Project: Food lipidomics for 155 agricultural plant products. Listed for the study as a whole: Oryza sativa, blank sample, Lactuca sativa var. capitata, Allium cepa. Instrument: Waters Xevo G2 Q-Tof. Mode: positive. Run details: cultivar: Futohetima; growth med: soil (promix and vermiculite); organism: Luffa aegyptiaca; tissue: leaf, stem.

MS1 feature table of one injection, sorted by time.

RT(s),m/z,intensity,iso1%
420,551.4245,8.6e2,-
420,689.5024,7.4e2,-
420,582.5851,5.3e2,-
420,535.5173,4.6e2,-
420,890.7072,3.7e2,-
420,1078.8604,3.4e2,-
421,847.2889,1.2e3,-
421,828.6454,8.3e2,-
421,1010.8575,8.1e2,-
421,888.7510,7.3e2,-
421,897.7228,6.2e2,-
421,918.7425,4.5e2,-
421,142.1236,3.1e2,-
421,873.5850,1.4e3,-
421,553.4473,5.4e2,-
421,581.4663,5.0e2,-
421,885.5543,3.4e2,-
421,782.5676,9.2e2,-
421,147.9268,8.9e2,-
421,786.5930,7.2e2,-
421,1440.9768,3.6e2,-
422,877.7041,1.3e3,-
422,553.4377,1.1e3,-
422,898.7351,6.6e2,-
422,907.5235,5.9e2,-
422,207.1600,4.0e2,-
422,757.5699,3.9e2,-
422,580.4604,1.3e3,-
422,873.5719,1.3e3,-
422,1464.9912,1.0e3,88
422,906.6910,6.8e2,-
422,759.5691,6.4e2,-
422,888.7073,4.5e2,-
422,756.5417,1.1e3,-
422,595.4886,8.5e2,-
422,190.9565,6.5e2,-
422,887.7411,6.0e2,-
422,895.5518,5.9e2,-
422,392.2768,5.4e2,-
422,139.1215,5.0e2,-
422,181.1229,3.6e2,-
422,301.2244,3.5e2,-
422,188.9578,8.6e2,-
422,535.5056,5.3e2,-
422,906.6548,4.9e2,-
422,787.5962,4.3e2,-
422,750.7068,4.3e2,-
423,183.1477,6.2e2,-
423,876.7306,6.1e2,-
423,892.5437,4.9e2,-
423,689.4769,3.4e2,-
423,567.4252,3.2e2,-
423,690.4927,6.2e2,-
423,392.2853,5.0e2,-
423,1441.9948,5.0e2,-
423,908.5362,3.5e2,-
424,896.5281,5.3e2,64
424,301.2160,4.2e2,-
424,167.0335,4.2e2,-
424,907.7352,3.6e2,-
424,793.6114,3.0e2,-
424,893.5344,1.5e3,72
424,859.5272,9.5e2,-
424,808.6847,5.6e2,-
424,1011.8672,5.4e2,-
425,537.4343,1.2e3,-
425,188.9598,1.1e3,-
425,747.6001,8.2e2,-
426,690.5200,5.1e2,-
426,864.7075,1.0e3,75
426,1467.0080,1.0e3,-
426,1468.9974,4.5e2,-
426,171.1524,4.4e2,-
426,142.1227,4.3e2,-
426,756.5786,4.0e2,-
426,693.4435,3.1e2,-
427,829.6565,6.3e2,-
427,942.6569,6.1e2,-
427,691.4902,3.2e2,-
427,777.6157,3.2e2,-
427,199.1720,3.1e2,-
428,942.7628,7.2e2,93
428,1440.9788,7.0e2,-
428,714.4985,6.4e2,-
428,868.7268,5.4e2,-
428,907.5373,3.5e2,-
428,839.6881,3.4e2,-
429,873.5789,9.1e2,-
429,893.5182,7.8e2,-
429,568.4318,5.5e2,-
429,789.4433,4.4e2,-
429,790.4690,4.3e2,-
429,713.5051,3.9e2,-
431,757.5634,6.4e2,-
431,188.9543,6.0e2,-
431,827.6923,5.0e2,-
431,751.6104,4.6e2,-
431,552.4221,4.3e2,-
431,171.1562,3.5e2,-
432,860.5279,1.3e3,-
432,911.6542,1.2e3,-
432,891.5643,7.9e2,-
432,712.4765,7.6e2,-
432,749.6262,6.3e2,-
432,900.7456,4.1e2,-
433,1020.8239,1.1e3,90
433,782.5637,5.9e2,-
433,978.7842,5.7e2,-
433,906.7443,5.6e2,-
433,829.6379,5.3e2,-
433,965.7654,5.2e2,-
434,890.5935,1.2e3,-
434,748.6852,7.3e2,-
434,714.5102,6.2e2,-
434,689.4775,3.9e2,-
434,171.1428,3.6e2,-
434,1020.7822,3.5e2,-
435,902.0335,1.2e3,-
435,899.7077,8.1e2,-
435,690.5069,7.4e2,-
435,1468.0177,6.1e2,-
435,698.6560,1.1e3,-
435,151.1229,5.9e2,-
435,581.5655,5.2e2,-
435,207.1639,4.6e2,-
435,852.6768,3.7e2,-
435,749.6705,3.3e2,-
436,898.7279,9.9e2,81
436,778.5263,3.8e2,-
436,699.6780,3.8e2,-
436,301.2115,3.7e2,-
437,896.5365,6.3e2,-
437,781.5505,5.8e2,-
437,147.9361,4.4e2,-
438,915.7833,6.0e2,-
438,916.0487,5.0e2,142
438,580.5709,4.8e2,-
438,784.5595,4.5e2,-
438,111.0945,1.0e3,-
438,883.7357,7.7e2,-
438,716.5200,4.9e2,-
438,736.6732,3.9e2,-
439,982.2879,1.4e3,73
439,651.4016,1.3e3,-
439,171.1496,6.0e2,-
439,279.1568,5.7e2,-
439,890.5481,5.1e2,-
439,710.4850,4.6e2,-
439,906.7354,3.9e2,-
439,171.1320,3.7e2,-
439,907.5500,3.3e2,-
439,873.5761,1.0e3,-
439,881.7292,9.1e2,-
439,156.1394,4.2e2,-
439,533.5268,4.1e2,-
439,450.3586,4.1e2,-
439,921.7799,3.9e2,-
439,910.7595,3.7e2,-
439,907.7558,3.5e2,-
440,915.5363,7.3e2,107
440,813.6524,3.6e2,-
440,563.5382,1.1e3,-
440,712.4982,9.3e2,-
440,553.4291,6.8e2,-
440,787.5998,3.2e2,-
440,757.5704,3.0e2,-
440,391.2813,1.5e3,-
440,756.5510,1.3e3,-
440,893.5320,1.3e3,-
440,904.7270,1.3e3,-
440,543.4887,6.9e2,-
440,748.6112,6.1e2,-
440,183.1470,4.3e2,-
440,691.5103,3.8e2,-
440,869.7567,3.0e2,-
440,676.6550,1.1e3,44
440,564.5475,6.4e2,-
440,759.5793,6.3e2,-
440,898.7165,5.7e2,75
440,897.5431,5.6e2,-
440,920.7231,5.0e2,-
440,689.5001,4.8e2,-
440,142.1231,4.5e2,-
440,752.6788,3.4e2,-
441,1038.8832,6.5e2,-
441,698.6381,6.4e2,-
441,207.1587,6.3e2,-
441,890.0453,5.9e2,-
441,540.4626,1.5e3,-
441,894.5314,8.3e2,-
441,890.7128,7.7e2,-
441,830.6492,7.1e2,-
441,424.3674,6.8e2,-
441,541.4753,5.2e2,-
441,1467.9883,5.2e2,-
441,155.1189,4.8e2,-
441,908.5178,3.9e2,-
441,573.4833,3.4e2,-
441,677.6397,3.4e2,-
441,890.5224,3.4e2,-
441,1467.0114,3.3e2,-
441,868.7253,1.1e3,-
441,338.3326,5.4e2,-
441,757.5551,5.0e2,-
441,760.5574,4.6e2,-
441,938.7581,3.2e2,-
441,423.3631,1.2e3,-
441,534.4206,7.4e2,-
441,784.5902,6.3e2,-
441,659.6313,5.9e2,-
441,886.7286,4.6e2,-
441,890.5551,4.5e2,85
442,465.5162,8.6e2,-
442,409.3791,8.5e2,-
442,908.7539,6.9e2,82
442,705.6355,6.3e2,-
442,905.7512,6.2e2,-
442,1443.9968,4.5e2,-
442,1440.9908,4.4e2,-
442,696.6398,3.9e2,-
442,301.2159,3.6e2,-
442,704.6208,1.1e3,-
442,149.0232,9.0e2,-
442,690.4987,8.2e2,-
442,207.1618,6.1e2,-
442,552.4327,5.8e2,-
442,889.5464,4.0e2,-
442,926.7360,3.9e2,-
442,1003.8492,3.4e2,-
443,128.1079,7.5e2,-
443,553.4413,6.3e2,-
443,651.3920,6.0e2,-
443,129.1054,5.0e2,-
443,183.1548,4.8e2,-
443,714.4890,4.6e2,-
443,542.4858,3.8e2,-
443,129.1022,5.1e2,-
443,895.5284,3.6e2,62
443,716.5154,3.0e2,-
444,780.5429,7.1e2,-
444,498.5210,5.8e2,-
444,1466.9893,4.1e2,-
444,790.6895,3.8e2,-
444,167.0355,3.6e2,-
444,653.3992,3.2e2,-
445,920.3017,1.4e3,49
445,748.6226,3.2e2,-
446,628.5865,1.1e3,42
446,1039.8780,7.4e2,-
446,171.1494,5.2e2,-
446,715.5254,4.8e2,-
446,536.3214,4.1e2,-
446,786.5886,3.1e2,-
447,919.7328,4.7e2,-
447,671.4681,3.2e2,-
448,984.5998,9.7e2,-
448,188.9603,7.7e2,-
448,913.7406,7.3e2,-
448,972.7921,6.2e2,-
448,891.5420,5.3e2,-
448,137.1045,4.6e2,-
448,1011.8385,3.6e2,-
448,950.7780,3.3e2,-
449,893.5399,1.3e3,-
449,170.1298,1.2e3,-
449,983.6157,1.1e3,-
449,750.6995,1.0e3,37
449,1022.8451,1.0e3,90
449,898.7299,8.6e2,-
449,892.5277,6.7e2,-
449,973.8117,6.1e2,-
449,740.6731,4.7e2,-
449,151.1242,4.4e2,-
449,158.1560,4.2e2,-
449,457.3836,3.9e2,-
449,986.8073,3.4e2,-
451,856.7023,6.3e2,-
451,710.4626,5.6e2,-
451,645.3421,4.2e2,-
451,785.5723,3.7e2,-
451,338.3486,3.6e2,-
452,830.6990,1.1e3,-
452,712.4852,9.6e2,-
452,534.4267,6.8e2,-
452,757.5638,5.8e2,-
452,155.1148,5.3e2,-
452,644.3428,4.6e2,-
452,945.7488,4.5e2,-
452,171.1534,3.8e2,-
452,243.2129,3.5e2,-
453,831.7245,4.8e2,-
453,793.5027,4.4e2,-
453,754.6845,3.1e2,-
454,758.5576,1.1e3,-
454,409.3809,1.0e3,-
454,114.0930,7.7e2,-
454,183.1485,5.9e2,-
454,691.5020,4.9e2,-
454,156.1353,4.7e2,-
454,552.4224,4.7e2,-
454,596.4924,4.5e2,-
455,783.6487,7.9e2,-
455,746.6743,5.8e2,-
455,835.7762,5.6e2,-
455,392.2872,4.9e2,-
455,908.5198,4.8e2,-
455,781.5500,4.6e2,-
455,1049.8678,3.5e2,-
455,1009.8474,1.6e3,-
455,766.6912,1.3e3,-
455,543.4914,8.5e2,-
455,890.5495,6.7e2,137
455,125.1056,5.7e2,-
455,884.7807,3.4e2,-
456,391.3396,9.1e2,-
456,784.5642,8.0e2,-
456,689.4923,6.8e2,-
456,895.5322,5.0e2,-
456,693.4333,4.6e2,-
456,347.2599,3.5e2,-
456,796.5788,3.1e2,-
456,766.6801,1.5e3,50
456,190.9570,1.0e3,-
456,427.3862,5.6e2,-
456,778.5454,5.3e2,-
456,786.6033,4.6e2,-
456,534.4196,3.9e2,-
456,255.2123,3.6e2,-
456,338.3462,3.5e2,-
456,835.7601,3.1e2,-
457,188.9584,1.4e3,-
457,149.9308,1.4e3,-
457,445.3752,1.3e3,-
457,190.9608,9.7e2,-
457,710.4783,8.4e2,46
457,391.3208,8.4e2,-
457,552.4315,8.2e2,-
457,643.4323,6.7e2,-
457,782.5614,6.6e2,-
457,596.5015,5.8e2,-
457,335.2677,5.6e2,-
457,171.1460,5.0e2,-
457,765.6267,4.9e2,-
457,458.3859,3.1e2,-
458,177.1642,1.6e3,-
458,203.1790,1.4e3,-
458,690.5070,1.1e3,-
458,754.6882,9.9e2,50
458,714.5028,9.5e2,34
458,579.4227,8.9e2,37
458,413.3214,7.2e2,-
458,873.5681,5.6e2,-
458,625.4181,5.4e2,-
458,569.4358,4.2e2,-
458,392.3423,4.0e2,-
458,171.1498,3.9e2,-
458,699.5506,3.1e2,-
459,1179.7726,1.6e3,-
459,726.6928,1.4e3,-
459,764.6348,1.3e3,-
459,445.3821,1.2e3,-
459,183.1489,7.3e2,-
459,137.1326,5.3e2,-
459,598.4395,4.3e2,-
459,695.4575,3.9e2,-
460,444.3716,1.5e3,-
460,183.1451,7.3e2,-
460,655.6236,7.1e2,-
460,155.1170,5.5e2,-
460,392.2893,5.2e2,-
460,597.4891,4.6e2,-
462,950.8181,9.0e2,-
462,934.7833,6.8e2,-
462,976.7973,3.9e2,-
463,965.8092,1.6e3,-
463,713.4784,4.0e2,-
465,895.6356,1.0e3,-
465,758.5679,9.4e2,-
465,895.5440,7.0e2,-
468,950.7787,9.5e2,-
468,199.1698,3.7e2,-
469,139.1247,6.5e2,-
470,893.5545,9.3e2,-
470,873.5866,6.6e2,-
470,923.0676,4.1e2,103
470,962.7934,3.5e2,-
471,943.8198,1.2e3,48
471,690.5012,1.1e3,-
471,712.4973,8.2e2,-
471,747.6038,6.0e2,-
473,943.8043,1.2e3,-
473,796.6955,1.0e3,-
473,177.1622,6.6e2,-
473,688.5104,5.9e2,-
473,890.5545,3.8e2,-
473,123.1157,3.6e2,-
473,599.5004,3.6e2,-
473,757.5705,3.5e2,-
475,689.4973,5.5e2,-
475,745.5917,5.4e2,71
